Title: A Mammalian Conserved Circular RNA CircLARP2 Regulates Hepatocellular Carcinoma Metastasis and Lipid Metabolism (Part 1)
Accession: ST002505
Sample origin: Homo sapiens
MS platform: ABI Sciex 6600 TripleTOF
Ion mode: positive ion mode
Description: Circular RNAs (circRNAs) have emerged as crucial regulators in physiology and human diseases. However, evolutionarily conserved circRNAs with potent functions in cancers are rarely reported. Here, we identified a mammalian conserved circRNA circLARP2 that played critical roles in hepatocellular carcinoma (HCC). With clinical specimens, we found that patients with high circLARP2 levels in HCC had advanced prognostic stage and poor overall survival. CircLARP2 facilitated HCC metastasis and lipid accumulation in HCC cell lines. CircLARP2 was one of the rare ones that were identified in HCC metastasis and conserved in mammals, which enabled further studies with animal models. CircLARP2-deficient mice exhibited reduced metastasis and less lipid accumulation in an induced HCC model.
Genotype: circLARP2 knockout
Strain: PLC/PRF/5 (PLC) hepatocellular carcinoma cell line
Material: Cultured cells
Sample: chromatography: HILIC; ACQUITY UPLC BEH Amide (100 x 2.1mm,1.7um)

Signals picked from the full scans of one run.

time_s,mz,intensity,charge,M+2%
683,653.5486,7.5e6,1,-
683,764.5570,3.6e6,-,-
683,1505.2003,3.3e6,-,-
683,1573.2306,3.1e6,-,-
684,269.2104,2.1e6,-,-
684,810.6348,7.1e6,1,-
684,806.6007,2.1e6,-,-
684,1571.2367,1.8e6,-,-
685,888.6461,2.1e7,1,-
685,535.5075,4.4e6,-,-
685,1504.1959,3.6e6,-,-
685,1378.0629,3.1e6,-,-
685,797.5869,2.8e6,-,-
685,847.6867,2.4e6,-,-
685,1496.1077,2.4e6,1,-
685,1446.0993,2.3e6,-,-
686,629.5488,2.2e7,1,12
686,782.6041,1.9e7,1,-
686,1132.7693,2.8e6,1,-
687,724.5234,2.2e7,1,-
687,1448.1407,9.4e6,1,46
687,1472.1048,7.4e6,1,-
687,1475.1613,7.3e6,1,31
687,313.2730,6.7e6,-,-
687,874.6659,2.3e6,-,-
687,708.5087,1.5e6,-,-
688,862.6300,1.9e7,1,-
688,740.5567,8.0e6,-,-
688,1514.1501,6.3e6,1,-
688,809.6229,4.5e6,-,-
688,436.2811,3.7e6,-,-
688,1584.2280,2.8e6,-,-
688,1586.2290,2.4e6,-,-
688,792.5506,2.4e6,-,-
688,717.5596,1.9e6,-,-
688,1426.0572,1.8e6,-,-
688,284.2943,1.6e6,-,-
688,834.5952,2.9e6,-,-
688,282.2784,2.5e6,-,-
689,617.5491,1.1e7,-,-
